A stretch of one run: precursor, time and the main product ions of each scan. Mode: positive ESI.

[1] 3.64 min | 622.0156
Abundant, above 50% of base peak: 540.0053 | Less abundant, 15-50%: 326.2093, 229.1576, 477.9873, 558.0150, 413.9767, 393.9727, 475.9909, 455.9887, 331.9591, 415.9745 | Low abundance, below 15%: 351.9657, 309.9539, 287.9520

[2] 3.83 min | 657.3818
Abundant, above 50% of base peak: 360.1952, 263.1435 | Less abundant, 15-50%: 361.1973 | Low abundance, below 15%: 199.1492, 264.1456, 171.1555

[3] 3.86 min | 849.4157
Abundant, above 50% of base peak: 341.1851 | Less abundant, 15-50%: 244.1343, 342.1867 | Low abundance, below 15%: 474.2118, 684.3468, 346.1542, 245.1344, 530.7864, 685.3558

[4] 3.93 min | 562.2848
Abundant, above 50% of base peak: 263.1441 | Less abundant, 15-50%: 226.1585, 120.0884, 536.2844, 373.2211, 326.1743, 264.1493 | Low abundance, below 15%: 169.1388, 129.1085, 217.1376, 245.1329, 355.2085, 389.2158, 197.1334

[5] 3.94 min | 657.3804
Abundant, above 50% of base peak: 360.1941, 263.1440 | Less abundant, 15-50%: 361.1971 | Low abundance, below 15%: 199.1483, 264.1487, 226.1592, 217.1396, 227.1065, 171.1543, 116.0778, 197.1325, 326.1755, 362.1983

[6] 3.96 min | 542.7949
Abundant, above 50% of base peak: 263.1435 | Less abundant, 15-50%: 360.1940, 197.1334, 230.1196, 296.2006, 169.1396, 264.1446 | Low abundance, below 15%: 331.1614, 361.1999, 298.1822, 119.0890, 195.0899, 397.2457, 217.1378

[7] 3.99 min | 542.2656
Abundant, above 50% of base peak: 263.1439 | Less abundant, 15-50%: 360.1951, 197.1337, 230.1193, 169.1402, 296.2006, 264.1452 | Low abundance, below 15%: 331.1645, 361.1992, 298.1837, 226.1578, 397.2458, 212.1089, 195.0890

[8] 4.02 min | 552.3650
Abundant, above 50% of base peak: 229.1602 | Less abundant, 15-50%: 211.1497, 183.1548 | Low abundance, below 15%: 230.1624, 324.2309, 212.1524, 306.2225, 342.2407

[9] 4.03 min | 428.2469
Abundant, above 50% of base peak: 298.1813, 199.1143, 397.2460, 263.1437 | Less abundant, 15-50%: 197.1334, 296.2010, 169.1399, 280.1709, 171.1191, 369.2502, 299.1821 | Low abundance, below 15%: 360.1942, 398.2486, 379.2381

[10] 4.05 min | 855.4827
Abundant, above 50% of base peak: 360.1941 | Less abundant, 15-50%: 397.2449, 263.1423, 496.3119, 298.1794, 361.1965 | Low abundance, below 15%: 296.1987, 398.2478, 369.2491, 468.3168, 199.1154, 478.3001, 497.3147, 197.1326

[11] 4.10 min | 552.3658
Abundant, above 50% of base peak: 229.1602 | Less abundant, 15-50%: 211.1501, 183.1547 | Low abundance, below 15%: 230.1625, 324.2313, 212.1523

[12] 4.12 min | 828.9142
Abundant, above 50% of base peak: 341.1851 | Less abundant, 15-50%: 244.1341, 434.2041, 226.1239, 342.1882 | Low abundance, below 15%: 673.3376, 526.2682, 245.1354, 323.1743, 209.0976, 406.2111, 395.2289, 531.2556, 645.3431

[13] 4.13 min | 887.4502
Abundant, above 50% of base peak: 365.2210, 480.2823, 337.2264 | Less abundant, 15-50%: 481.2852, 261.1277, 366.2244, 183.1548, 252.1389, 233.1344 | Low abundance, below 15%: 211.1498, 263.1441, 155.0883, 772.4016, 627.3477

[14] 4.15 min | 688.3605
Abundant, above 50% of base peak: 169.1392, 338.1378, 437.2047, 409.2095 | Less abundant, 15-50%: 197.1325 | Low abundance, below 15%: 339.1392, 438.2075, 116.0780, 310.2093, 155.0897, 170.1424, 410.2286, 241.0857, 255.1037

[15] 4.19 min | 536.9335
Abundant, above 50% of base peak: 263.1435 | Less abundant, 15-50%: 226.1594, 217.1389, 129.1101, 245.1333, 169.1398, 240.1384, 197.1333, 264.1473 | Low abundance, below 15%: 120.0885, 389.1984, 241.1258, 326.1745, 227.1616

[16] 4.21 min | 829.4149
Abundant, above 50% of base peak: 341.1851 | Less abundant, 15-50%: 244.1342, 434.2049, 226.1242 | Low abundance, below 15%: 342.1876, 673.3359, 395.2298, 526.2693, 209.0975, 406.2109, 323.1758, 531.2557, 436.2547, 115.0933

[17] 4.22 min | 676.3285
Abundant, above 50% of base peak: 263.1436 | Less abundant, 15-50%: 226.1591, 217.1378 | Low abundance, below 15%: 376.1715, 264.1455, 245.1328, 120.0873, 389.2187, 326.1758, 201.1115, 209.0975, 229.1093, 129.1096, 181.1029

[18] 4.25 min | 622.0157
Abundant, above 50% of base peak: 540.0073, 477.9868 | Less abundant, 15-50%: 351.2067, 393.9701, 455.9865, 558.0198, 413.9769, 475.9981, 266.1191, 183.1500, 351.9654, 289.9475, 331.9568, 379.1996

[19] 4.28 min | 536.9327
Abundant, above 50% of base peak: 263.1443 | Less abundant, 15-50%: 226.1597, 129.1099, 169.1394, 217.1381, 120.0882, 245.1320, 264.1472, 240.1393, 326.1737, 197.1343 | Low abundance, below 15%: 389.1999, 136.0848, 258.1475

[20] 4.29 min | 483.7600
Abundant, above 50% of base peak: 263.1441, 296.2013, 169.1393, 197.1337 | Less abundant, 15-50%: 360.1942, 395.2654, 409.2108, 310.1429, 381.2156, 292.1334 | Low abundance, below 15%: 140.0766, 264.1441, 297.2023, 393.2511

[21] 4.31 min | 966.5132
Abundant, above 50% of base peak: 360.1964 | Less abundant, 15-50%: 263.1436, 508.2777, 409.2102, 361.1973 | Low abundance, below 15%: 381.2149, 480.2827, 509.2798, 169.1398, 310.1433

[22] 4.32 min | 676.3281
Abundant, above 50% of base peak: 263.1440 | Less abundant, 15-50%: 226.1583, 376.1685, 120.0883, 217.1370 | Low abundance, below 15%: 360.1923, 326.1724, 264.1503, 209.0963, 389.2184, 189.0970, 197.1312, 229.1128, 375.2026

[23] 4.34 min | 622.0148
Abundant, above 50% of base peak: 540.0076 | Less abundant, 15-50%: 477.9873, 475.9960, 558.0157, 393.9729, 455.9859, 413.9791, 415.9772, 331.9568, 289.9439 | Low abundance, below 15%: 351.9677, 541.0107, 309.9579, 263.1391

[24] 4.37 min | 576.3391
Abundant, above 50% of base peak: 404.7289, 390.7318, 342.2055 | Less abundant, 15-50%: 405.2296, 391.2310, 231.1762, 183.1556, 331.1974, 410.2507, 211.1499, 342.7094, 356.2057, 391.7348, 155.0885

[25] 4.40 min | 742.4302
Abundant, above 50% of base peak: 211.1494, 183.1546, 441.3082 | Less abundant, 15-50%: 324.2321, 399.2026, 231.1752, 302.1530, 155.0883, 484.2934, 284.1445, 512.2875, 442.3115, 127.0938, 371.2106

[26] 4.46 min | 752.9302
Abundant, above 50% of base peak: 360.1958, 263.1437 | Less abundant, 15-50%: 361.1981 | Low abundance, below 15%: 264.1468, 308.1996, 211.1491, 638.3519

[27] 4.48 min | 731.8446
Abundant, above 50% of base peak: 263.1439 | Less abundant, 15-50%: 226.1597, 217.1384, 264.1469 | Low abundance, below 15%: 340.1354, 326.1740, 129.1097, 209.0974, 169.1412, 714.3770, 166.0914, 389.2216, 197.1317, 245.1271

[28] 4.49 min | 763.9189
Abundant, above 50% of base peak: 360.1942 | Less abundant, 15-50%: 263.1436, 361.1967 | Low abundance, below 15%: 707.8958, 211.1506, 707.3964, 183.1556, 264.1472, 308.1988, 708.3970

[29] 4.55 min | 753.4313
Abundant, above 50% of base peak: 360.1951, 263.1438 | Less abundant, 15-50%: 361.1975 | Low abundance, below 15%: 264.1451, 308.2002, 211.1499

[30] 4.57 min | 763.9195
Abundant, above 50% of base peak: 360.1945, 263.1429 | Less abundant, 15-50%: 361.1988 | Low abundance, below 15%: 707.8966, 707.3955, 183.1543, 211.1501, 264.1471, 308.1997, 382.1780, 362.1997

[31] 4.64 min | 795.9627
Abundant, above 50% of base peak: 280.1702, 231.1761, 326.1734, 211.1485, 199.1128, 209.0985, 183.1552, 393.2492 | Less abundant, 15-50%: 308.1650, 441.3069, 439.2560, 227.1094, 169.1384, 324.2317

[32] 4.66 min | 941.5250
Abundant, above 50% of base peak: 292.1342, 421.1742 | Less abundant, 15-50%: 136.0832, 441.3084, 181.1028, 231.1749, 275.1072, 169.1398, 422.1757, 211.1492, 293.1352, 258.1105 | Low abundance, below 15%: 197.1335, 310.2157

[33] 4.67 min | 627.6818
Abundant, above 50% of base peak: 136.0825, 292.1339 | Less abundant, 15-50%: 181.1025, 231.1766, 421.1738, 275.1056, 169.1404, 197.1336, 183.1535 | Low abundance, below 15%: 258.1049, 264.1385, 137.0862, 510.8069, 280.1693

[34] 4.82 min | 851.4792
Abundant, above 50% of base peak: 437.2065, 409.2106, 338.1377, 169.1399 | Less abundant, 15-50%: 231.1756, 211.1498, 441.3082, 550.2868, 183.1549, 438.2075, 324.2313 | Low abundance, below 15%: 410.2171, 607.3085, 615.8719

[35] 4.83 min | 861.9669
Abundant, above 50% of base peak: 437.2043, 169.1400, 338.1388, 409.2079, 231.1763 | Less abundant, 15-50%: 211.1487, 183.1546, 441.3088, 550.2869, 324.2303, 649.8169, 754.8925, 438.2068, 197.1317

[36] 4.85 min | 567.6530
Abundant, above 50% of base peak: 169.1395, 338.1382 | Less abundant, 15-50%: 197.1307, 409.2107, 437.2054, 404.7323, 388.7479, 241.0875, 231.1761, 155.0854 | Low abundance, below 15%: 510.8020, 467.2688, 195.0820, 390.7339

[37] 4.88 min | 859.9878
Abundant, above 50% of base peak: 437.2043, 169.1390, 338.1371, 231.1745, 409.2099 | Less abundant, 15-50%: 183.1548, 441.3077, 211.1500, 550.2866, 197.1334, 438.2126, 324.2315 | Low abundance, below 15%: 741.9408, 812.4523

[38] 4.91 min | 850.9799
Abundant, above 50% of base peak: 437.2048, 338.1371, 409.2108 | Less abundant, 15-50%: 169.1396, 231.1756, 441.3091, 211.1505, 550.2867, 438.2080, 183.1539, 324.2297 | Low abundance, below 15%: 410.2174, 197.1322, 442.3104

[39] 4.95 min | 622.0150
Abundant, above 50% of base peak: 540.0060, 477.9880 | Less abundant, 15-50%: 558.0178, 475.9922, 393.9732, 413.9745, 455.9884, 331.9561, 415.9722, 289.9495 | Low abundance, below 15%: 351.9630, 352.9466, 290.9364, 269.9412

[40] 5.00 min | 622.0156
Abundant, above 50% of base peak: 540.0042 | Less abundant, 15-50%: 477.9880, 393.9699, 558.0187, 331.9578, 475.9916, 455.9848, 413.9790 | Low abundance, below 15%: 415.9711, 289.9445, 541.0084, 189.0922, 457.9830, 269.9447

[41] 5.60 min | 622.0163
Abundant, above 50% of base peak: 540.0064 | Less abundant, 15-50%: 477.9874, 393.9739, 558.0170, 475.9926, 331.9601, 455.9883, 413.9758 | Low abundance, below 15%: 289.9492, 415.9773, 541.0067, 351.9633, 269.9388, 274.9392

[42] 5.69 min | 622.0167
Abundant, above 50% of base peak: 540.0051 | Less abundant, 15-50%: 477.9878, 475.9943, 558.0153, 393.9727, 455.9867, 413.9770, 331.9553, 289.9472, 415.9730 | Low abundance, below 15%: 274.9372, 457.9797, 329.9589, 290.9337

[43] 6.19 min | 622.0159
Abundant, above 50% of base peak: 540.0073 | Less abundant, 15-50%: 477.9883, 558.0180, 393.9725, 413.9777, 475.9944, 455.9863 | Low abundance, below 15%: 331.9568, 289.9446, 415.9737, 541.0110, 395.9676, 351.9606, 274.9339

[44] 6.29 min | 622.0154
Abundant, above 50% of base peak: 540.0058 | Less abundant, 15-50%: 477.9893, 393.9723, 558.0200, 475.9952, 415.9737, 413.9750 | Low abundance, below 15%: 351.9609, 455.9892, 541.0015, 331.9606, 289.9491, 290.9335, 267.9427

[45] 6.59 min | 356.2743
Abundant, above 50% of base peak: 310.2781 | Less abundant, 15-50%: 142.0931, 311.2802, 96.0869 | Low abundance, below 15%: 124.0817

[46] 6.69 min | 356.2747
Abundant, above 50% of base peak: 310.2783 | Less abundant, 15-50%: 142.0926, 311.2805 | Low abundance, below 15%: 96.0863, 356.2786, 98.0665, 312.2855

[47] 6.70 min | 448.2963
Abundant, above 50% of base peak: 402.3002, 234.1165 | Less abundant, 15-50%: 403.3059 | Low abundance, below 15%: 262.1111, 216.1070, 188.1122, 404.3120, 107.0554, 135.0735, 235.1162, 280.1194

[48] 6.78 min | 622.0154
Abundant, above 50% of base peak: 540.0060 | Less abundant, 15-50%: 558.0151, 477.9864, 475.9976, 393.9730, 413.9781, 455.9836 | Low abundance, below 15%: 289.9496, 331.9620, 415.9725, 269.9433, 351.9634, 290.9320, 291.9413

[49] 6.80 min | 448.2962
Abundant, above 50% of base peak: 402.3007, 234.1171 | Less abundant, 15-50%: 403.3044, 216.1059 | Low abundance, below 15%: 262.1098, 235.1191, 107.0574, 135.0755, 188.1124

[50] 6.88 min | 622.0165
Abundant, above 50% of base peak: 540.0074 | Less abundant, 15-50%: 393.9717, 477.9900, 558.0171, 413.9758, 475.9950, 331.9546, 455.9861 | Low abundance, below 15%: 289.9473, 415.9742, 125.9981, 269.9464, 351.9633, 353.9553

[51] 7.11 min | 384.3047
Abundant, above 50% of base peak: 338.3093 | Less abundant, 15-50%: 133.0727, 170.1225, 339.3108 | Low abundance, below 15%: 124.1196, 152.1126, 198.1183, 223.0793

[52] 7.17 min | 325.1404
Abundant, above 50% of base peak: 195.0849, 167.0914, 205.0719, 223.0802, 178.0828 | Less abundant, 15-50%: 179.0899, 177.0753, 233.0669, 152.0670, 194.0772, 196.0899, 224.0838, 206.0762 | Low abundance, below 15%: 168.0937

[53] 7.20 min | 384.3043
Abundant, above 50% of base peak: 338.3078 | Less abundant, 15-50%: 170.1225, 339.3120 | Low abundance, below 15%: 152.1127, 198.1177, 124.1200, 133.0738, 216.1277

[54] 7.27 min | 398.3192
Abundant, above 50% of base peak: 352.3228 | Less abundant, 15-50%: 184.1391, 353.3265 | Low abundance, below 15%: 398.3249, 212.1326, 296.2985, 138.1338, 144.0705, 230.1429, 128.0795, 185.1448

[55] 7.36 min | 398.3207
Abundant, above 50% of base peak: 352.3243 | Less abundant, 15-50%: 184.1389, 353.3268 | Low abundance, below 15%: 138.1345, 212.1334, 166.1286, 156.0711

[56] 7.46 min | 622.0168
Abundant, above 50% of base peak: 540.0046 | Less abundant, 15-50%: 477.9862, 475.9929, 393.9711, 558.0176, 331.9551, 455.9904, 289.9474, 413.9741, 415.9733 | Low abundance, below 15%: 541.0091, 351.9608, 125.9967, 269.9401

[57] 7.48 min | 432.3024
Abundant, above 50% of base peak: 386.3066 | Less abundant, 15-50%: 218.1226, 387.3083, 172.1173 | Low abundance, below 15%: 200.1126, 246.1176, 219.1252

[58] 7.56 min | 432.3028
Abundant, above 50% of base peak: 386.3071 | Less abundant, 15-50%: 218.1230, 387.3085 | Low abundance, below 15%: 172.1170, 200.1113, 246.1148, 219.1255

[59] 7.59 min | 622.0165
Abundant, above 50% of base peak: 540.0078 | Less abundant, 15-50%: 477.9875, 558.0158, 393.9733, 475.9924, 413.9745, 455.9858, 415.9735, 331.9555, 541.0085, 289.9421, 351.9595 | Low abundance, below 15%: 373.9702, 290.9330

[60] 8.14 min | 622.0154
Abundant, above 50% of base peak: 540.0063, 477.9876 | Less abundant, 15-50%: 297.2430, 558.0150, 475.9957, 393.9738, 331.9573, 455.9905, 269.9417, 413.9781, 541.0084, 351.9620, 415.9691 | Low abundance, below 15%: 329.9585

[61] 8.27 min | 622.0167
Abundant, above 50% of base peak: 540.0067 | Less abundant, 15-50%: 558.0162, 477.9861, 393.9696, 475.9945, 619.4364, 413.9783, 415.9717, 455.9901 | Low abundance, below 15%: 541.0108, 289.9483, 620.4367, 353.9617, 331.9521

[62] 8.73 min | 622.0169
Abundant, above 50% of base peak: 540.0065 | Less abundant, 15-50%: 477.9874, 413.9779, 475.9928, 558.0184, 393.9719, 289.9474, 415.9697, 541.0072, 455.9836, 331.9562 | Low abundance, below 15%: 351.9601, 290.9340, 269.9418

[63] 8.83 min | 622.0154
Abundant, above 50% of base peak: 540.0064 | Less abundant, 15-50%: 477.9883, 558.0173, 393.9714, 475.9941, 455.9868, 351.9643, 413.9758, 287.9510 | Low abundance, below 15%: 331.9562, 415.9744, 329.9639, 269.9425, 274.9388

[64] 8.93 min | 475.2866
Abundant, above 50% of base peak: 251.0509, 307.1115, 363.1719 | Less abundant, 15-50%: 252.0541 | Low abundance, below 15%: 364.1784, 308.1172

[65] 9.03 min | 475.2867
Abundant, above 50% of base peak: 251.0497, 307.1121, 363.1744 | Less abundant, 15-50%: 308.1166 | Low abundance, below 15%: 364.1790, 252.0536

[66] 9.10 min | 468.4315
Abundant, above 50% of base peak: 368.3550, 311.2976 | Less abundant, 15-50%: 369.3580, 328.3215 | Low abundance, below 15%: 312.3024, 370.3687

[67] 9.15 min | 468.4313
Abundant, above 50% of base peak: 368.3541, 311.2968 | Less abundant, 15-50%: 369.3574 | Low abundance, below 15%: 312.3004, 328.3224, 329.3202, 102.1001

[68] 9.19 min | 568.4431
Abundant, above 50% of base peak: 368.3540 | Less abundant, 15-50%: 311.2948, 369.3568 | Low abundance, below 15%: 568.4482, 312.3012, 102.0972, 123.1239, 370.3608, 394.3632, 328.3197

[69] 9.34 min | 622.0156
Abundant, above 50% of base peak: 540.0067 | Less abundant, 15-50%: 477.9846, 558.0166, 393.9760, 475.9944, 455.9909, 289.9454, 413.9761, 541.0094, 331.9617 | Low abundance, below 15%: 415.9799, 269.9391, 291.9451, 351.9631

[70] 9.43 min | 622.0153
Abundant, above 50% of base peak: 540.0050 | Less abundant, 15-50%: 477.9883, 558.0165, 393.9747, 475.9928, 455.9861, 331.9554, 541.0080 | Low abundance, below 15%: 351.9626, 413.9775, 289.9493, 415.9702, 287.9461, 353.9508

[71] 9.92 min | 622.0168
Abundant, above 50% of base peak: 540.0052 | Less abundant, 15-50%: 477.9884, 558.0146, 455.9877, 475.9942, 393.9735, 541.0089, 413.9800, 331.9547 | Low abundance, below 15%: 269.9388, 267.9410, 415.9695, 351.9636, 287.9502

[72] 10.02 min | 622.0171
Abundant, above 50% of base peak: 540.0051, 477.9868 | Less abundant, 15-50%: 558.0146, 475.9925, 393.9713, 455.9877, 415.9775, 331.9586 | Low abundance, below 15%: 269.9398, 351.9669, 413.9750, 289.9497, 541.0078, 274.9371

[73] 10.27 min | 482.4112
Abundant, above 50% of base peak: 436.4140 | Less abundant, 15-50%: 184.1381, 437.4174 | Low abundance, below 15%: 138.1321, 212.1332, 156.0702, 144.0702, 230.1427, 166.1294, 438.4223, 185.1411

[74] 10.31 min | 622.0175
Abundant, above 50% of base peak: 540.0043 | Less abundant, 15-50%: 477.9869, 558.0167, 393.9697, 475.9912, 455.9861, 331.9558, 413.9757, 289.9467, 541.0057 | Low abundance, below 15%: 415.9737, 287.9508, 269.9380, 309.9587

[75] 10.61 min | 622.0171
Abundant, above 50% of base peak: 540.0048 | Less abundant, 15-50%: 477.9938, 558.0149, 393.9727, 475.9926, 455.9880, 413.9787, 415.9747 | Low abundance, below 15%: 331.9571, 351.9635, 290.9322, 619.3918, 541.0111, 245.9415

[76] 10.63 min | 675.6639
Abundant, above 50% of base peak: 338.3437 | Less abundant, 15-50%: 321.3179, 303.3070, 339.3460 | Low abundance, below 15%: 322.3225, 537.4883, 254.2525, 304.3114, 149.1381, 268.2691, 111.1225, 135.1227

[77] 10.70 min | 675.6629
Abundant, above 50% of base peak: 338.3433 | Less abundant, 15-50%: 321.3187, 339.3473, 303.3079 | Low abundance, below 15%: 537.4872, 322.3216, 268.2657, 149.1387, 304.3121, 240.2371, 218.1258, 299.0638, 401.9852, 419.9985

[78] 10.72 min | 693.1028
Abundant, above 50% of base peak: 402.9785, 234.1523, 299.0655, 420.9966, 551.5007, 417.0322, 401.9837, 418.9980, 223.0690, 419.9993, 301.0643, 225.0550, 400.9886, 300.0669

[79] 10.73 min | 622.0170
Abundant, above 50% of base peak: 540.0061 | Less abundant, 15-50%: 477.9886, 475.9936, 558.0200, 393.9706, 331.9567, 413.9726, 455.9877, 125.9968, 289.9450 | Low abundance, below 15%: 415.9747, 351.9647, 541.0191, 309.9574

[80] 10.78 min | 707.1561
Abundant, above 50% of base peak: 355.0716, 357.0709, 299.0659, 356.0724 | Less abundant, 15-50%: 361.0258, 223.0685, 301.0630, 300.0695, 359.0363, 225.0544, 287.0117, 285.0134, 343.0200, 286.0155

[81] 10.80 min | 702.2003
Abundant, above 50% of base peak: 355.0715 | Less abundant, 15-50%: 299.0646, 359.0308, 223.0668, 285.0125, 356.0716, 225.0494, 341.0190, 281.0535, 357.0718 | Low abundance, below 15%: 267.0036, 360.0352, 300.0627, 429.0894

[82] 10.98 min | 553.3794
Abundant, above 50% of base peak: 551.3812

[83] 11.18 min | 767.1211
Abundant, above 50% of base peak: 402.9813, 420.9939, 418.9966, 400.9880, 419.9980, 299.0645, 477.0020, 223.0695, 401.9887, 149.0535 | Less abundant, 15-50%: 491.0528, 225.0521, 355.0697, 476.0020

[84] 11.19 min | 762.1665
Abundant, above 50% of base peak: 400.9861, 418.9953, 355.0720, 299.0652, 223.0695, 475.0018, 489.0542 | Less abundant, 15-50%: 281.0549, 415.0401, 225.0488, 401.9849, 419.9972, 356.0714, 359.0314

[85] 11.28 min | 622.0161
Abundant, above 50% of base peak: 540.0062 | Less abundant, 15-50%: 558.0166, 477.9859, 455.9832, 393.9733, 541.0058, 475.9893, 331.9586, 413.9774 | Low abundance, below 15%: 415.9717, 289.9460

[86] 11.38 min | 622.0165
Abundant, above 50% of base peak: 540.0084, 477.9920, 537.3066 | Less abundant, 15-50%: 558.0145, 335.2207, 475.9902, 393.9724, 351.9623, 413.9827, 538.3250, 331.9555

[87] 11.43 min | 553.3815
Abundant, above 50% of base peak: 313.1838 | Less abundant, 15-50%: 314.1862 | Low abundance, below 15%: 263.2009, 315.1818

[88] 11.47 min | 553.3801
Abundant, above 50% of base peak: 313.1841 | Less abundant, 15-50%: 314.1870 | Low abundance, below 15%: 263.2024, 315.1844

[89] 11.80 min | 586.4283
Abundant, above 50% of base peak: 474.3130 | Less abundant, 15-50%: 418.2513, 475.3166, 530.3748, 362.1911 | Low abundance, below 15%: 419.2536, 306.1287, 531.3804, 363.1948, 476.3161

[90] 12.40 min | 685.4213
Abundant, above 50% of base peak: 685.4359

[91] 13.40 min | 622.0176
Abundant, above 50% of base peak: 540.0068 | Less abundant, 15-50%: 477.9871, 558.0159, 393.9720, 455.9852, 475.9915, 331.9573, 413.9752 | Low abundance, below 15%: 289.9441, 415.9731, 351.9603, 541.0066, 269.9429, 291.9371

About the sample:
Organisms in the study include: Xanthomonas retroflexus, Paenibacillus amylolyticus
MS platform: microTOF LC
Preparation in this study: Agar plugs extracted with methanol, butanol and ethyl acetate, pooled, dried and redissolved in 20% methanol. Kinetex C18 column, water/acetonitrile with formic acid gradient, micrOTOF-Q II, positive ESI, data-dependent MS/MS.
Extract: pooled methanol, butanol and ethyl acetate
Medium: 50% tryptic soy agar
Time: 24 h
Title: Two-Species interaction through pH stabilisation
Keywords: Metabolomics, Bacteria
